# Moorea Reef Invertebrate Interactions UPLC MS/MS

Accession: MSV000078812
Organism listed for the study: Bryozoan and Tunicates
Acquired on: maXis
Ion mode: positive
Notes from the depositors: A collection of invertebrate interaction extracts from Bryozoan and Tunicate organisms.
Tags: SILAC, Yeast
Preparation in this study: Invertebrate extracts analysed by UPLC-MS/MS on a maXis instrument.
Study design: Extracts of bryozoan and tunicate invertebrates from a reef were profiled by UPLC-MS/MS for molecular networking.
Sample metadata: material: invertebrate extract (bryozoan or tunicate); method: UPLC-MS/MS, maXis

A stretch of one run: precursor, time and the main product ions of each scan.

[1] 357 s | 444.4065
Strong [above 40% of base peak]: 338.3396 382.3628 441.3657 444.4018. Medium [10-40%]: 98.9761 101.0247 113.9628 116.0692 132.1037 138.0500 158.0651 174.9841 175.0288 182.9957 184.0708 203.1102 228.2282 236.1394 256.2646 260.9489 264.9644 267.2518 272.8343 299.1852 316.9455 321.2516 322.3434 332.2855 339.3455 359.1967 380.3556 383.3690 384.3625 406.2607 442.3877 442.4349.

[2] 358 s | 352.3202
Strong [above 40% of base peak]: 106.0855 184.0711 227.1811 309.9456 336.3257 338.3408. Medium [10-40%]: 95.0826 102.0912 119.0897 133.0027 159.0847 167.0337 188.1738 192.9567 197.0394 198.1074 202.1789 212.9118 233.1860 239.0908 240.9119 244.0866 253.1180 265.8818 281.1865 295.2560 310.3058 311.1233 315.1109 316.9991 317.9311 333.1713 337.2060 337.3265 338.3757 349.8946.

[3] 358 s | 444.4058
Strong [above 40% of base peak]: 338.3366 382.3664 444.4053. Medium [10-40%]: 99.0634 123.1280 143.0132 147.1191 162.9461 181.8516 184.0738 215.1611 236.1515 237.0010 241.1218 241.1682 242.1762 246.1602 249.1183 261.1646 262.9032 291.8619 304.9516 321.3363 327.1612 327.2871 329.8902 342.3055 348.8648 356.3531 361.4361 380.3489 381.3568 383.3749 384.3786 441.3832 442.3794.

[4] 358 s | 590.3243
Strong [above 40% of base peak]: 104.1079 105.1075 120.9637 129.0482 145.0996 146.9961 185.0736 207.9998 209.0003 224.1752 239.0539 255.1917 263.1194 272.2896 306.1476 332.9861 361.2621 366.1629 376.9203 379.1595 385.2682 394.3787 407.2580 452.3132 472.8022 494.7664 499.1648 505.2337 531.1407 531.2426 532.2444 532.3286 533.2697 533.9865 576.7162. Medium [10-40%]: 513.2653.

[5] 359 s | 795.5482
Strong [above 40% of base peak]: 795.5492. Medium [10-40%]: 104.1310 113.1258 125.0022 164.9530 184.0729 185.0791 311.2497 349.1696 361.2849 377.0324 378.3290 379.3255 382.3381 396.3319 422.3532 435.7007 437.1896 438.1992 464.3422 474.2348 486.1507 513.7477 563.5472 591.5653 610.7347 629.7554 654.1653 656.7114 682.0904 703.2272 732.4927 734.5181 788.5294 792.4551 792.8862.

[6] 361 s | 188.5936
Strong [above 40% of base peak]: 116.9376 122.9514 124.0100 136.0662 148.0613 156.0810 165.0831 169.0110 170.9533 177.1880 180.9594. Medium [10-40%]: 98.9723 103.0520 140.9647 146.9815 157.9027 182.9959 185.0058.

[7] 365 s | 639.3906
Strong [above 40% of base peak]: 331.1847. Medium [10-40%]: 332.1928 503.0076. Weak [below 10%]: 134.0877 139.0945 151.1487 172.8964 181.0748 203.0086 265.0071 279.0861 282.2516 283.0161 285.1528 288.2309 308.8893 310.3102 313.9612 329.2117 333.1865 346.9249 351.1610 358.1955 375.7323 401.2659 446.6547 460.1992 461.3429 476.8115 481.2343 494.8238 497.2035 570.2642 574.9556 591.3287 611.2169.

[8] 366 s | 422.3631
Strong [above 40% of base peak]: 422.3625. Medium [10-40%]: 104.1037 135.1145 140.0650 142.9395 147.0782 151.1144 156.0390 161.9398 169.0190 184.0685 233.0464 257.0986 259.1661 269.3112 275.1526 291.0912 291.1930 295.0512 313.1968 313.3240 328.3028 344.2035 348.4119 352.3247 357.3557 358.3602 359.3595 363.3484 367.2067 370.3655 376.1487 418.9389 419.3873 420.3416 420.3994.

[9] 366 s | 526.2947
Strong [above 40% of base peak]: 481.2338. Medium [10-40%]: 106.0517 120.9615 132.0617 149.1283 155.0072 168.0831 175.1502 179.1049 184.0739 193.1392 195.0048 203.1729 205.1481 214.9074 227.0883 237.0624 239.1753 254.9853 261.1584 265.1916 291.1693 293.2432 339.2839 354.2874 366.3218 385.2776 394.1143 395.3393 401.2698 423.2244 424.2193 461.2188 464.2395 477.8064 482.2344.

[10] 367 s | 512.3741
Strong [above 40% of base peak]: 98.9843 104.1074 105.0688 109.0633 125.0156 156.0887 166.0610 181.0215 183.9390 184.0722 230.9319 311.1094 356.8303 412.8187 510.4073 512.3709. Medium [10-40%]: 121.0994 182.0499 185.8999 186.0735 198.0011 216.9797 219.9666 249.1530 254.1444 260.0249 322.3048 328.2920 335.2244 340.6922 373.3072 383.7941 389.2529 411.1792 435.1821 449.2013.

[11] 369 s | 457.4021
Strong [above 40% of base peak]: 116.0735 122.1039 137.0589 223.0927 238.0864 240.0453 249.1373 295.0444 313.2729 331.1958 398.3250. Medium [10-40%]: 112.0748 173.0690 176.9892 184.0685 230.9500 240.1008 240.2395 262.8647 267.2068 282.2783 284.2869 285.2434 294.3615 300.3050 302.8887 314.2713 341.2541 342.8727 351.1646 354.9130 369.1455 381.3226 400.3738 406.3297 414.2663.

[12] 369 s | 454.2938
Strong [above 40% of base peak]: 105.0770 112.0790 116.0919 134.1268 149.0239 150.0381 154.0874 158.0823 185.0841 187.1467 194.9928 212.2395 212.2623 224.9592 231.0982 249.0180 267.1516 281.3000 313.2719 339.1630 354.3437 380.3069 384.7689 387.1642 399.3278 422.2879 452.2120 452.3643. Medium [10-40%]: 116.0727 168.0791 217.0764 290.8911 295.1674 300.7015 311.2632 341.3607.

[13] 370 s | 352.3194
Strong [above 40% of base peak]: 106.0836 334.3082 336.3203 337.3298 338.3392. Medium [10-40%]: 102.0891 106.0987 128.1436 140.1330 154.1587 160.9388 169.0058 175.0894 179.9921 180.9567 184.0709 187.0077 188.0318 198.9647 208.9541 212.9173 222.9022 259.1625 261.1065 266.1800 290.8940 294.9174 308.1132 309.1754 310.3061 312.3169 317.9414 319.1342 331.2054 335.3054 350.2775.

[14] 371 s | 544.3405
Strong [above 40% of base peak]: 184.0700 485.2567 486.2712. Medium [10-40%]: 61.0160 127.1145 134.9987 146.9794 184.1006 185.0759 198.2220 228.2313 244.2262 256.2569 290.2701 293.1542 300.2823 331.2568 335.1597 341.1801 357.1529 361.2731 368.9309 394.0308 395.4732 424.4726 429.8577 433.8173 442.4894 442.9958 451.4882 451.9871 474.3425 480.2826 486.7335 525.3573 544.3354.

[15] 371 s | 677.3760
Strong [above 40% of base peak]: 141.0291 184.0601 231.0675 263.1320 293.3075 296.1381 321.2339 349.1988 352.3126 378.3229 396.3386 397.1797 544.3494 677.3707. Medium [10-40%]: 167.0824 195.1703 269.2064 347.1341 350.2887 351.0820 354.3281 360.1587 366.2920 371.1538 393.2218 397.3683 398.3561 399.2119 448.8170 511.3244 512.3459 544.7764 596.7910 621.5558 661.0910 674.5369.

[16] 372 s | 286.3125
Strong [above 40% of base peak]: 268.2943 286.3100. Medium [10-40%]: 117.0709 118.9203 119.0852 124.9931 125.1043 131.0020 133.0966 136.9282 136.9445 139.0778 145.1018 146.9525 153.0046 154.9413 172.9510 173.0242 174.8657 180.9673 183.9899 192.9592 197.9783 201.0772 206.1973 215.0907 228.9800 230.2475 233.8908 233.9364 252.1218 252.9277 255.1055 258.0429 269.3055 277.1219.

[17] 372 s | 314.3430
Strong [above 40% of base peak]: 314.3404. Medium [10-40%]: 103.0519 105.0707 107.0864 119.0809 120.0922 131.0850 140.9181 156.1709 158.9315 172.1724 172.9536 174.1846 183.1115 184.0681 184.0924 184.2044 185.2086 192.9574 200.2064 202.2139 210.9223 236.0219 239.1120 240.2729 242.9688 258.2780 258.8954 259.0727 259.2792 276.9265 277.7082 286.9081 294.9185 296.3332 312.3220.

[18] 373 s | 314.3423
Strong [above 40% of base peak]: 258.2763 314.3401. Medium [10-40%]: 83.0183 105.1136 106.0865 107.0824 111.0810 118.9204 120.9111 127.0317 129.0843 135.0450 136.9400 139.0310 140.9253 153.1578 156.1780 157.1016 170.1118 172.1647 172.9485 174.0567 174.1842 184.0681 192.9400 202.2156 202.2383 203.1189 206.8979 240.2659 241.2785 277.9041 280.9863 281.9173 299.3129 312.3304.

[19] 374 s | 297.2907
Strong [above 40% of base peak]: 61.9941 111.1208 128.0627 131.0851 135.9178 136.9317 143.0845 155.0825 162.9495 165.0653 166.0660 180.9525 184.0765 186.9208 194.9066 202.9574 207.1183 211.0786 213.9578 214.9393 232.9066 252.9977 254.9534 261.0714 266.9986 278.9263 294.9143. Medium [10-40%]: 97.9677 112.9925 118.9226 128.9827 141.0812 163.0197 215.9991 255.0455 277.0919.

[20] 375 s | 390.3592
Strong [above 40% of base peak]: 298.3103 299.3129 342.3363 390.3553. Medium [10-40%]: 118.0825 122.0774 132.1018 136.9343 143.8588 144.0020 167.1108 194.0163 256.2597 267.2991 310.3131 343.3391 372.3472. Weak [below 10%]: 158.9342 163.1086 166.0788 184.0684 185.0793 211.0872 222.9855 227.0527 270.9193 298.2162 300.3288 301.1532 310.9163 312.3232 339.1810 339.2213 341.1656 341.2024 370.3346.

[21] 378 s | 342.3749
Strong [above 40% of base peak]: 342.3747. Medium [10-40%]: 118.9942 130.1554 136.9283 147.0008 147.1166 148.1073 156.1732 158.9267 174.1748 174.1932 175.1869 192.8820 196.1330 201.7774 207.1010 228.1172 230.2435 234.9721 235.1246 237.9112 241.0568 254.2805 262.8773 264.0298 268.2968 283.2634 285.9389 286.3022 298.3042 298.3382 313.2000 320.3969 324.3537 325.3539 326.3412.

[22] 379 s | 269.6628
Strong [above 40% of base peak]: 125.0004 136.9315 177.0426 188.9223 192.9540 198.9707 203.9022 212.9148 222.1104 230.2372 263.0840. Medium [10-40%]: 104.1067 130.9964 154.9453 156.9696 157.1042 158.0504 172.9526 174.9476 180.9554 184.0730 191.9497 199.0015 206.9210 208.0010 210.9661 211.0470 216.9768 217.0324 223.2115 224.9413 224.9712 226.9384 234.9937 258.0435 267.1190.

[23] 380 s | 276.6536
Strong [above 40% of base peak]: 75.9781 104.1025 112.9926 116.0062 121.0753 130.0285 154.9400 158.9669 160.0723 162.9513 166.1199 179.0543 179.1049 180.9593 197.9871 199.0857 201.0607 206.0807 207.1413 210.9753 214.0016 228.9744 234.9489 235.1370 235.1645 236.9488 237.0274 239.1175 248.9364 254.0271 272.0141 272.0487 274.2802 275.0998. Medium [10-40%]: 240.0206 259.1693.

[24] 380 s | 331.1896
Strong [above 40% of base peak]: 106.0873 146.0210 207.1640 231.2480 268.3004. Medium [10-40%]: 91.0525 101.0428 104.0681 111.0118 112.1126 115.0377 118.9204 136.9296 162.9447 170.9429 184.0737 192.8903 195.9715 209.0865 215.0880 216.9765 218.9409 230.2454 232.2483 233.0674 251.0809 254.9247 258.8809 264.2431 269.2999 278.8499 290.8771 299.3093 310.3098 312.3259 329.3195.

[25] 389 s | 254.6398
Strong [above 40% of base peak]: 200.1590 216.9238 234.9447 238.1873. Medium [10-40%]: 105.0707 116.0060 121.1014 122.0972 143.0797 147.0177 157.0990 170.0106 172.9537 174.9447 184.9653 194.9176 196.9416 198.9248 210.0770 216.9458 236.1626 237.9480 252.3115 252.9469.

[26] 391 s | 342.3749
Strong [above 40% of base peak]: 342.3701. Medium [10-40%]: 95.0525 106.0893 116.0682 119.0180 136.9260 156.1730 174.1828 175.1815 196.0828 202.2188 202.9856 212.0853 217.1142 223.1280 226.2465 230.2490 233.1250 235.1714 244.0802 259.7520 261.0455 283.0068 287.3106 297.2756 312.3275 324.3214 325.3602 327.3408 340.3540. Weak [below 10%]: 153.0052 228.9922 286.0666 288.3182 294.9141 326.3406.

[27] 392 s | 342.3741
Strong [above 40% of base peak]: 342.3713. Medium [10-40%]: 52.9888 104.0417 105.0340 116.9699 117.0344 124.1097 131.0873 149.0407 154.9426 157.1763 159.9915 162.9587 174.1905 175.1447 180.1042 206.9464 207.1010 218.1118 227.2468 230.2432 231.2503 296.0184 298.8896 312.3296 323.3586 324.3665 334.7412. Weak [below 10%]: 156.1755 162.9409 175.1789 212.1983 256.2602 286.3076 287.3262 326.3412.

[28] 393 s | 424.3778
Strong [above 40% of base peak]: 424.3751. Medium [10-40%]: 127.1123 136.9292 160.0771 180.0535 217.1435 220.0253 240.9148 248.2211 253.0513 254.9088 256.2761 274.0085 328.2879 347.2207 374.1526 414.7638 419.1755. Weak [below 10%]: 111.1145 120.0814 123.1168 149.1306 247.1880 251.2353 269.0825 270.1602 294.0881 299.3157 325.2713 351.3580 360.8575 367.1910 380.2482 383.1471 420.1687 422.3590.

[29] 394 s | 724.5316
Strong [above 40% of base peak]: 184.0743 583.5079. Medium [10-40%]: 133.0990 155.1729 179.1366 185.0799 225.1588 292.9057 294.8868 323.2299 330.3380 343.2627 359.2670 360.2645 365.1586 370.1201 377.9170 396.3235 399.2636 407.0992 424.3718 440.3166 490.2636 491.1801 512.8234 535.4992 537.4525 583.5990 584.5052 585.5056 587.4165 593.3608 651.2124 669.4721 721.3914 721.5250.

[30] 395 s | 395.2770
Strong [above 40% of base peak]: 121.1015 169.0990 169.1275 172.9904 181.0933 184.0724 222.0095 252.1473 270.1669 281.1497 290.1145 303.1879 305.1217 310.3145 314.1723 314.2146 319.2659 326.3054 328.8325 335.1090 338.2513 367.2216 377.0399 380.3570 390.3757 393.3314. Medium [10-40%]: 119.0832 195.1260 240.0328 240.0574 240.2701 260.9175 261.1485 363.3102 377.2756 393.2537.

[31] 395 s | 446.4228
Strong [above 40% of base peak]: 340.3567 384.3824 446.4180. Medium [10-40%]: 136.9341 146.1172 158.0303 159.1148 184.0711 190.9725 199.1669 200.0746 237.0867 240.2287 268.2741 284.2950 288.1529 296.8576 299.3335 322.3474 328.8613 329.3232 341.1685 342.1803 369.3057 370.8668 382.2392 383.1644 385.3835 401.1499 403.1881 414.2943 421.2133 424.2681 429.8457 437.2080 443.3605.

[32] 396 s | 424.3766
Strong [above 40% of base peak]: 424.3735. Medium [10-40%]: 111.0455 124.9978 127.0721 129.0799 152.0131 155.0840 163.0148 177.0241 177.1724 178.9160 190.0284 221.2221 224.2111 237.1696 241.7370 242.1361 242.9135 245.1506 256.3083 270.2783 281.2400 300.1844 303.2003 309.0571 310.9727 325.1499 337.2025 352.7729 356.2182 377.4112 381.2268 383.1593 401.2140 403.9876 421.2382.

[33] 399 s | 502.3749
Strong [above 40% of base peak]: 200.2000 502.3739. Medium [10-40%]: 75.0275 104.1076 114.0372 124.9954 126.1343 181.9293 201.2045 203.1472 217.8680 219.1753 228.2245 236.1499 237.1509 241.0352 252.1062 256.2654 257.2641 258.1070 312.1097 337.1400 347.1948 356.9876 357.1267 373.0608 377.2716 390.8473 398.0405 399.3193 410.0059 415.2785 420.8091 438.1907 465.9761 500.4033.

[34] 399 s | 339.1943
Strong [above 40% of base peak]: 76.8909 102.0891 105.0728 128.1032 133.0760 139.1084 156.1734 183.0847 187.1383 190.0418 203.1075 210.9658 230.2428 239.1306 254.2868 270.9225 275.0829 286.3106 297.0048 298.9859 299.8980 300.8874 308.9133 310.3167 326.3736. Medium [10-40%]: 131.0851 142.9370 174.1859 204.9143 228.9711 243.9217 298.3638 322.3544 329.6624 331.2155.

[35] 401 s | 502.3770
Strong [above 40% of base peak]: 200.2005 201.2017 236.1479 502.3706. Medium [10-40%]: 104.1069 119.8461 150.0330 155.0862 181.8890 182.1090 184.0790 195.1120 207.0208 222.0271 228.2673 231.1099 232.1360 237.1508 244.2262 246.2414 256.2728 294.0642 302.1513 313.3090 324.8517 350.8883 390.2536 395.3189 415.2556 426.8198 435.1772 443.2735 445.2701 452.3297 473.2256 482.3889.

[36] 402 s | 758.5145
Strong [above 40% of base peak]: 184.0713. Medium [10-40%]: 124.9988 137.0610 145.9985 155.1778 164.0060 168.0711 185.0759 299.0891 359.1328 385.1664 435.3557 437.1909 440.2790 453.2862 478.2580 486.9048 511.2706 519.2482 573.5199 578.5562 585.3550 595.5203 617.4786 617.6003 638.6203 659.3127 666.7490 671.8535 683.2173 715.4650 715.5406 716.4564 728.5139 754.5265 758.5054.

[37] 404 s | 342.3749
Strong [above 40% of base peak]: 342.3717. Medium [10-40%]: 174.1848 230.2475. Weak [below 10%]: 45.9621 110.9531 120.0819 154.1587 154.9252 156.1725 157.1065 157.1793 160.9035 163.1365 168.1717 170.1870 172.1810 175.1847 186.2171 192.9593 197.2543 202.2150 212.2349 222.0568 222.9349 229.8990 231.2512 267.2650 283.2759 286.3078 298.3455 323.0940 324.3633 332.3982 335.0148 339.1442 340.2806.

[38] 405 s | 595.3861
Strong [above 40% of base peak]: 595.3812. Medium [10-40%]: 105.0728 161.9649 202.0035 203.0281 369.1700 478.2754 549.4194. Weak [below 10%]: 125.0999 135.0773 178.0972 184.0683 210.1346 221.1300 222.0182 266.7060 296.0492 300.2873 370.3612 379.2753 381.3453 384.1678 424.3744 440.7341 463.2366 469.7275 472.2224 474.3080 478.3610 492.8080 520.2141 551.2859 570.8129 571.2596 582.5002 593.3463.

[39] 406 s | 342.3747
Strong [above 40% of base peak]: 174.1820 342.3711. Medium [10-40%]: 175.1894 202.2125 230.2463. Weak [below 10%]: 105.0788 112.9839 130.1597 142.0767 156.1721 157.1788 161.8534 162.9458 170.1894 172.1619 173.0137 176.9628 181.8325 185.0625 193.1028 212.2341 222.1455 228.2221 228.2431 231.0825 231.2509 239.1273 255.0324 257.1362 258.1451 275.8848 286.3018 298.3463 310.0361 314.3305 325.7842.

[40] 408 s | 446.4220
Strong [above 40% of base peak]: 340.3560 384.3822 446.4199. Medium [10-40%]: 81.0617 86.0960 102.0909 117.0708 153.1771 184.0749 185.0731 187.1162 187.8815 206.0457 207.0319 233.0638 240.2268 252.1505 256.1992 265.3203 275.0526 284.2916 293.9068 294.2888 297.1139 297.1825 303.0780 308.2348 310.8804 317.1788 347.0681 385.3877 390.4612 406.2120 409.3086 422.9857 444.3766.
